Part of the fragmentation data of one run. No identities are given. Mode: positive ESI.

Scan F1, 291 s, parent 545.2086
429.3020 100
545.2097 92
527.1933 86
411.2238 64
429.2274 55
528.2020 30
507.5011 28
510.0106 28
447.2534 28
373.2797 26

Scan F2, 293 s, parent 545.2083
429.3031 100
429.2371 39
355.2651 23
545.2134 23
542.3179 20
478.2215 18
498.7062 18
363.1824 17
411.2885 16
543.3439 16

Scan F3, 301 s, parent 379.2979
379.3003 100
377.2904 13
361.2816 11
346.0591 9
252.1815 9
194.1141 8
362.2772 7
332.6631 6
344.2587 6
363.2676 6

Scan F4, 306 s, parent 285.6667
224.1256 100
233.1332 74
242.1347 61
272.1551 46
260.1438 43
215.1192 34
274.1573 33
251.1400 33
206.1172 20
263.1538 17

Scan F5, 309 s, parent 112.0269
112.0291 100
89.0077 15
99.0175 13
97.0073 11
83.0477 10
108.0375 8
84.0144 8
103.0221 8
88.9503 7
75.0090 7

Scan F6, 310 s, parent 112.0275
112.0268 100
99.0190 17
93.0133 10
90.0136 9
80.0044 9
107.0232 8

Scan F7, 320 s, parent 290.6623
279.1567 100
261.1499 32
280.1574 27
149.0110 16
278.1436 16
134.1051 16
271.1483 16
233.1308 14
157.1047 14
223.1333 14

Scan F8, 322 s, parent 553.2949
553.2919 100
509.2246 14
85.0284 12
431.2647 10
527.2303 10
465.2523 9
514.3464 7
536.2359 6
235.0941 6
535.9512 6

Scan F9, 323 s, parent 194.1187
194.1208 100
164.9859 13
157.0470 12
183.1192 12
167.0241 10
159.0207 10
148.9877 8
167.0828 8
83.0186 8
171.0283 8

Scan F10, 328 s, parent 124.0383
124.0388 100
96.0448 4
80.0474 3
99.9444 2

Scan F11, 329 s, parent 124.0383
124.0375 100
112.0285 8
101.0296 4
80.0480 3
84.9563 2

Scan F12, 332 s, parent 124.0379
124.0383 100
113.9598 3

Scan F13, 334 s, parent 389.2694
389.2741 100
371.2607 35
353.2536 32
335.2359 26
183.1182 23
379.6794 21
121.1000 20
280.9359 19
231.1797 16
207.1410 15

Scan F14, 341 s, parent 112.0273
112.0280 100
84.0065 13
86.9733 9
100.0109 9

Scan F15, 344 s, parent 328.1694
316.6638 100
268.1253 23
323.7088 22
316.1374 21
305.1530 20
177.1617 16
180.1028 16
93.0670 16
254.1068 16
95.0828 15

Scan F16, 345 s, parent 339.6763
316.6589 100
305.1498 52
317.1629 40
328.1699 29
317.6664 10
233.1403 8
328.6656 7
174.0223 6
205.1348 6
264.0311 6

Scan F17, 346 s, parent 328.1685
303.6888 100
315.2011 39
311.1930 29
315.6960 21
123.1132 19
176.9276 19
305.1794 18
204.0780 17
263.1195 17
294.8766 17

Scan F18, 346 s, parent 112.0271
112.0270 100
97.0095 17
99.0157 14
84.0157 12
106.0238 11
102.0212 8

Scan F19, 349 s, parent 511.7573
500.2516 100
500.7523 54
501.2464 34
481.0919 24
491.7459 20
279.0391 15
491.2555 15
511.7532 9
219.0180 9
121.0997 8

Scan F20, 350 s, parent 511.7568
500.2434 100
500.7486 36
481.0844 19
491.2396 17
501.2493 12
219.0151 9
502.2221 7
201.0063 7
133.1039 6
414.2726 6

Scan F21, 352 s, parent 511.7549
500.2487 100
500.7469 56
481.0886 24
511.7616 23
187.0358 13
277.1043 11
415.2122 11
401.1121 11
470.2379 11
476.2986 11

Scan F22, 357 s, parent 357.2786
357.2816 100
161.1319 23
355.2121 22
159.1180 21
243.2347 15
81.0688 14
175.1479 14
100.9538 14
316.1592 13
123.0795 13

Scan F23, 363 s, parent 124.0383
124.0386 100
113.9629 3
80.0448 2

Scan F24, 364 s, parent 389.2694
389.2719 100
373.2708 45
355.2531 36
353.2473 34
225.1703 32
135.1235 28
327.2698 25
107.0847 24
345.1736 24
227.1816 23

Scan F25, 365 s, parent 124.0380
124.0390 100
112.0269 10
113.9616 6
84.9603 4

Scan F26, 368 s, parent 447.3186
447.3174 100
147.1158 12
264.0186 8
299.7959 8
431.3033 8
265.0917 7
321.0765 7
382.7097 7
383.2911 7
333.2065 7

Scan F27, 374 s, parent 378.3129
378.3150 100
305.2953 33
332.3044 17
355.1983 15
358.2844 13
306.2998 12
333.2849 9
358.2499 8
333.3024 8
334.3195 8

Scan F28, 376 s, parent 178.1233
178.1204 100
131.0005 30
108.9864 11
149.0151 11
119.0497 11
121.0989 7

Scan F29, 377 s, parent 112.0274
112.0259 100
84.0137 40
97.0191 14
93.0185 13
102.0240 10
99.0198 10

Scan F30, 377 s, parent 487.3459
487.3445 100
451.3204 32
484.3111 26
176.1530 24
109.0992 21
149.1326 21
405.2715 21
469.3310 21
441.3349 21
184.0765 20

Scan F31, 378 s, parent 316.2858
316.2876 100
97.1007 17
95.0848 14
250.2531 13
243.2146 12
308.2033 11
167.1460 11
298.2740 11
151.1487 10
135.1164 10

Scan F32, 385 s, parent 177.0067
149.0120 100
155.0331 48
167.0252 34
173.0373 30

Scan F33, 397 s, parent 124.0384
124.0394 100
117.9578 3

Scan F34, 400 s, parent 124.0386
124.0387 100
122.0255 5

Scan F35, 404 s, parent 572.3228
299.2587 100
572.3183 35
300.2610 19
274.0684 15
526.5135 9
176.0903 7
238.0492 7
243.2302 7
121.0870 5
488.1096 5

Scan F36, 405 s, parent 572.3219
299.2608 100
572.3183 56
300.2665 25
176.0922 16
518.2903 16
274.0641 15
526.5068 15
276.0667 10
536.3293 9
238.0480 9

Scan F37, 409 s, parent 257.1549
234.1346 100
246.1471 82
225.1330 51
233.1318 35
177.0872 34
216.1267 31
224.1264 27
137.0546 23
237.1423 16
239.1041 16

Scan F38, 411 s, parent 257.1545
234.1369 100
225.1345 81
233.1264 74
246.1505 49
216.1277 41
224.1249 24
157.0699 23
183.0842 21
243.1324 19
109.1015 19

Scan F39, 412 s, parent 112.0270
112.0266 100
84.0131 19
99.0197 16
93.0141 15
97.0224 8
100.9894 7

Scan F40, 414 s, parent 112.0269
93.0196 100
112.0259 58
97.0077 28
81.0124 19
95.0189 14
84.0143 12

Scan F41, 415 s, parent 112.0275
112.0270 100
107.0151 18
109.0127 16
88.0002 14
98.9424 13
97.8973 12
98.0223 12
100.0103 12
75.0088 12
99.0177 11

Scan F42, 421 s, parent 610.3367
337.2752 100
610.3393 28
338.2793 19
220.0398 15
274.0706 10
556.2964 10
574.3100 7
137.1319 5
238.0472 5
110.0706 5

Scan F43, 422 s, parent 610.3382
337.2769 100
610.3379 71
338.2743 17
556.2982 15
220.0446 14
274.0660 13
158.0802 10
95.0845 7
176.0938 7
81.0700 6

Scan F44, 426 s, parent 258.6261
210.9660 100
223.0502 100
136.9317 86
154.9450 77
149.0120 43
184.9933 41
118.9175 38
172.9531 33
144.0958 31
196.2126 29

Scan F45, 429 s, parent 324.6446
240.0977 100
305.6832 37
154.9368 36
184.0703 32
280.1524 31
281.1631 31
95.0820 26
246.9838 24
311.1956 24
261.2628 23

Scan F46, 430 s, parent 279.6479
240.0988 100
184.0739 96
136.9315 42
162.9465 42
86.0977 38
112.9904 24
185.0776 18
172.9544 17
259.1229 16
228.9769 16

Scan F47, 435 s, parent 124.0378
124.0383 100
124.0857 26
123.0531 10
123.0902 5

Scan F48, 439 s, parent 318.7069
307.1987 100
307.6971 32
248.1599 21
308.2020 19
316.2048 19
239.1533 15
304.6940 11
316.7104 10
309.1906 10
277.0057 8

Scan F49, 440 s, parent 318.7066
307.1980 100
307.7058 33
248.1642 17
175.1462 11
239.1519 10
116.0002 10
135.1135 9
298.1964 9
316.7025 9
97.9914 8

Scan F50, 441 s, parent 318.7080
307.1994 100
295.6942 20
308.1928 13
248.1574 12
307.7005 12
316.2091 11
257.1640 11
266.1730 9
307.9325 9
317.2069 9

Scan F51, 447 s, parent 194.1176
194.1147 100
135.0440 45
192.2065 15
150.9871 13
80.9451 11
110.9678 11
130.9991 11
132.0580 11
167.0659 10
117.9650 8

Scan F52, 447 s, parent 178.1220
178.1199 100
137.0176 11
112.9907 9
98.9737 6
167.0211 6
131.0009 5
109.1003 3

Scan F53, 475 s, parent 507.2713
507.2675 100
195.0039 18
184.0760 14
313.2689 12
339.2925 8
365.3047 8
176.9914 7
366.3145 6
504.3178 6
213.1602 5

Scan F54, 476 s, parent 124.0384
124.0383 100
113.9620 12
99.9458 11
84.9566 8
80.0452 7

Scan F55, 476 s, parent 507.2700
507.2678 100
195.0033 18
184.0728 14
269.0420 13
313.2719 11
176.9912 11
339.2953 10
407.9084 8
433.2361 8
504.3101 8

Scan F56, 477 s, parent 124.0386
124.0369 100
84.9575 6
99.9442 6
80.0485 6

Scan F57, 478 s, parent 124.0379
124.0373 100
79.0543 8
110.9897 8

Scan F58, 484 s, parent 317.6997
306.1907 100
315.1963 52
306.6935 35
307.1905 23
315.7049 19
247.1523 15
297.1762 12
274.1713 11
294.6921 11
297.1651 9

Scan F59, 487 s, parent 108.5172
87.0037 100
77.9939 43
97.0035 13
95.9984 12
96.1149 6

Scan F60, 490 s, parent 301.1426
301.1440 100
180.0241 64
282.2807 25
263.2357 19
179.9980 17
112.0276 15
141.1638 14
152.0101 14
277.8393 14
172.9362 13

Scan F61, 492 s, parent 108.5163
98.5110 100
87.0022 20
97.5117 13
96.0248 10
106.5157 8
95.5112 6
82.0115 5

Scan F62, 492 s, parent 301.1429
180.0265 100
301.1427 84
277.1653 24
152.0099 20
214.9941 19
246.9820 16
240.1596 15
112.0277 15
164.9868 14
210.9682 13

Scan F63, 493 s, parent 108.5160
87.0015 100
105.0323 72
77.9974 36

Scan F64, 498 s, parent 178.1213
178.1251 100
149.0118 13
136.1105 9
146.0516 8
130.9999 7
91.0513 5

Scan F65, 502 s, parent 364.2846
232.9876 100
80.9486 90
280.2023 84
264.2641 79
164.9888 68
173.1318 68
329.1559 68
124.1195 63
327.3043 63
149.0577 61

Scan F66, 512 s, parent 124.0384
124.0383 100
124.0855 55
123.0938 10
123.0525 10

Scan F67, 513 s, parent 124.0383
124.0381 100
100.0312 8
113.9599 4

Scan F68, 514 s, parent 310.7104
299.2023 100
240.1644 34
299.7034 33
292.2651 29
231.1623 12
110.0567 10
308.7102 9
175.1456 9
135.1186 9
249.1675 8

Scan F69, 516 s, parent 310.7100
299.2017 100
240.1656 78
299.7021 56
292.2693 41
231.1600 34
249.1718 23
97.9903 20
308.7139 14
308.2074 13
252.1769 13

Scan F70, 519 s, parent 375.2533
375.2556 100
149.1353 6
340.2990 6
356.2608 6
317.2460 5
373.1944 5
312.7202 5
369.3527 5
338.2088 5
340.2265 5

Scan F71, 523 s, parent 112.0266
112.0275 100
97.0076 67
93.0205 27
100.0118 21
98.0072 21
78.9990 15
89.0018 13
91.0240 13
88.0258 12
99.0173 12

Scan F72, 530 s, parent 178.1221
178.1243 100
133.0168 10
105.0666 6
161.1342 6
135.9256 5
172.0270 5

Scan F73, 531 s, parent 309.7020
298.1942 100
239.1544 49
298.6965 37
248.1621 27
307.2053 26
286.6850 16
307.7025 16
257.1651 14
107.0868 10
266.1751 10

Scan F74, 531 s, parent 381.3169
381.3171 100
95.0840 18
219.1712 17
135.1159 16
201.1691 14
245.1893 14
139.1121 13
185.1325 13
159.1149 12
273.2269 11

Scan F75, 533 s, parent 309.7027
298.1949 100
298.6938 35
239.1563 28
307.1996 26
248.1624 21
299.1966 13
307.7008 13
295.6911 11
286.6851 8
230.1532 7

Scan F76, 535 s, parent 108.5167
87.0028 100
96.0067 61
98.0129 58
105.0128 49
104.9963 46
99.9444 39

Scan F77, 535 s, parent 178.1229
178.1207 100
149.0161 17
146.1046 11
167.0291 11
148.0175 8
130.9930 7
119.0448 6
112.9802 5
153.9344 4

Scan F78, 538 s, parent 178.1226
178.1242 100
119.0490 23
167.0233 13
134.0734 6
153.9337 6
91.0485 6
166.0912 5
132.0025 5
149.9305 5
152.1162 4

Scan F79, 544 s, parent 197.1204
131.0016 100
149.0117 94
123.1177 28
167.0239 22
81.0668 22
95.0825 21
197.1228 19
93.0679 18
79.0511 17
150.0169 14

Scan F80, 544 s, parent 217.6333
206.1254 100
197.1199 58
131.0008 39
149.0112 37
81.0687 17
167.0225 11
123.1169 8
109.1026 7
183.1794 6
192.2315 6

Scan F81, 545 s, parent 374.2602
374.2592 100
337.2057 32
319.1963 14
130.9998 13
197.1189 8
81.0662 7
149.0107 7
338.2048 6
337.2768 6
153.1139 5

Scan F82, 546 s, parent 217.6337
206.1252 100
131.0011 52
149.0119 47
197.1171 39
167.0241 28
95.0838 16
110.0997 9
175.1452 8
81.0651 8
168.0232 8

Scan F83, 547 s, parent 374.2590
374.2573 100
337.2052 34
243.1430 14
149.0085 12
131.0024 9
337.2753 8
263.2348 8
153.1286 8
319.1914 8
206.1274 7

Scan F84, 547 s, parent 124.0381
124.0388 100
79.0521 4
96.0402 4

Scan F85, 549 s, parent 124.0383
124.0380 100
113.9653 8

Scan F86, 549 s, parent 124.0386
124.0388 100
122.0207 4

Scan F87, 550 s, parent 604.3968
216.0624 100
198.0515 11
137.0592 10
334.2466 9
604.4037 8
335.2505 5
374.7599 5
208.1045 4
586.4622 4
587.4581 4

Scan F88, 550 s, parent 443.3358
443.3357 100
441.3009 7
377.2643 6
409.2113 6
441.3745 5
203.1669 4
129.1318 4
182.9490 3
335.1581 3
411.8116 3

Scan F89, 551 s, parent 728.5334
377.2671 100
374.2596 42
378.2723 23
551.4000 23
374.7600 17
551.8974 17
337.2046 14
552.4048 9
375.2645 6
552.9041 3

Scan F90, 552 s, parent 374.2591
374.2599 100
337.2061 40
319.1960 11
131.0009 11
197.1205 7
149.0126 6
167.0233 6
81.0680 6
95.0841 6
263.2368 6

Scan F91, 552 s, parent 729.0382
377.2666 100
374.2586 42
551.3977 21
374.7612 20
378.2694 19
551.8988 12
337.2074 6
375.2638 5
184.0746 5
197.1196 4

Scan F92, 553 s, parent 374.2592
374.2601 100
337.2074 27
131.0008 26
319.1951 14
263.2403 14
149.0116 10
197.1233 10
245.2275 7
95.0844 7
121.1001 6

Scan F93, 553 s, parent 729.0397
377.2667 100
374.2602 31
551.3991 22
378.2714 19
374.7626 15
551.8977 10
375.2646 6
552.4047 5
337.2064 5
548.4041 4

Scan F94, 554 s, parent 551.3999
374.2606 100
374.7623 40
337.2079 27
551.3958 14
319.1930 10
337.2740 5
393.2354 4
377.2610 4
197.1219 3
131.0069 3

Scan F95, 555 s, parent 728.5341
377.2672 100
374.2595 18
378.2725 17
374.7634 9
551.4033 8
184.0703 6
551.8988 6
552.4059 5
337.2065 5
548.4116 3

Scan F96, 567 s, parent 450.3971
389.3429 100
137.0590 80
390.3426 33
391.3482 9
138.0641 9
417.2872 7
339.2202 7
450.3964 6
124.1150 5
287.6996 5

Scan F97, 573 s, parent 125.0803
84.9589 100
89.0899 75
115.9713 75
103.9508 30

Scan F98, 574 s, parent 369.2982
369.2983 100
330.2510 23
339.2635 7
338.9273 6
266.9999 6
308.1321 6
367.3210 6
81.0640 6
176.9860 5
314.1628 5

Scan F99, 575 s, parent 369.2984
369.2966 100
330.2535 16
95.0828 11
339.2245 10
330.7722 9
330.7478 8
177.1301 8
261.1545 8
80.0065 7
335.2047 7

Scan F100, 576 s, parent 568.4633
568.4609 100
368.3528 86
311.2974 25
369.3564 25
423.3592 18
123.1173 11
565.2794 9
81.0672 8
423.2665 6
424.3684 6

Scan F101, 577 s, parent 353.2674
353.2703 100
295.1969 12
343.2862 11
351.2894 10
330.2503 9
305.2637 8
334.2945 8
184.0707 8
317.2149 7
331.3044 7

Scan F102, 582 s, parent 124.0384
124.0383 100
118.8795 6
78.0343 5
120.9646 4

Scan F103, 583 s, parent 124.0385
124.0373 100
99.9483 6

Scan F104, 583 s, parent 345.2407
345.2391 100
115.0308 10
120.0834 8
131.0836 7
251.0998 7
241.0569 7
177.1653 7
199.1659 6
203.0014 6
278.0736 6

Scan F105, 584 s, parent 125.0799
115.9652 100
115.8469 94

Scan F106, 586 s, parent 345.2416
345.2392 100
343.2072 9
282.2793 6
327.6988 6
205.0533 6
261.1580 6
246.2275 5
95.0803 5
263.2408 5
149.0615 5

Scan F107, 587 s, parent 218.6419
207.1351 100
217.1038 38
149.0112 22
130.9975 18
216.1367 16
161.1141 15
119.0908 12
189.0767 12
217.1374 11
163.1437 10

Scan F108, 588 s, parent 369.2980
369.2967 100
354.3385 12
339.2193 11
84.0786 10
161.1136 10
299.1447 10
79.0522 9
278.9865 9
83.0832 9
122.0330 9

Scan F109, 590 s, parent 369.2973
369.2964 100
339.7635 14
330.2520 14
367.1891 13
342.2276 12
139.0489 10
178.9780 10
207.1389 9
321.2855 9
83.0844 9

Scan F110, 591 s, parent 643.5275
643.5258 100
641.5408 11
339.2872 5
121.0991 4
347.1859 4
641.4709 3
640.4922 3
361.2846 3
605.4418 3
640.5290 3

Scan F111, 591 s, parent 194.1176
194.1200 100
135.0412 29
126.0999 7
136.0458 5
95.0817 4

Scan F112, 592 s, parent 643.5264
643.5273 100
641.5418 12
640.5431 4
340.2890 3
362.2440 3
321.2068 2
639.5317 2
291.0709 2
339.2148 2
641.4075 2

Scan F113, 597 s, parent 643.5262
643.5267 100
641.5416 10
640.5333 7
269.1874 4
641.0277 3
136.0735 3
562.3398 3
337.2151 3
86.0875 3
263.2400 3

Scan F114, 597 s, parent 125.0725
125.0738 100
84.0492 24
84.9592 24
81.0510 21
96.0398 18

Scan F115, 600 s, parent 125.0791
115.9619 100
84.0439 55
118.9672 45
83.0587 38

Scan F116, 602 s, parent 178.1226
178.1241 100
119.0504 12
135.9242 9
167.0185 7
114.9539 4

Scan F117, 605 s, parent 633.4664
216.0645 100
633.4655 36
198.0553 7
341.2416 6
127.0449 6
175.0300 6
362.3208 5
171.1146 4
262.1553 4
582.1081 4

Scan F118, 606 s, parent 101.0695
101.0699 100
76.9123 15
88.0211 13
98.0042 12

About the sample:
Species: Mus musculus
Mass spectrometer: maXis
Study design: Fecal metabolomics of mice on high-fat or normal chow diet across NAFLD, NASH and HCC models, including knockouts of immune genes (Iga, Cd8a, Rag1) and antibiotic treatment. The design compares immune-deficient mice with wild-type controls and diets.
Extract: ethanol-water (9:1)
Genotype: Iga knockout
Material: feces
Antibiotics: none
Strain: C57Bl/6
Time: 11 months
Method: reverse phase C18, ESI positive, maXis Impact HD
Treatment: normal chow diet
Health: NASH, adenomas, no IgA
Project: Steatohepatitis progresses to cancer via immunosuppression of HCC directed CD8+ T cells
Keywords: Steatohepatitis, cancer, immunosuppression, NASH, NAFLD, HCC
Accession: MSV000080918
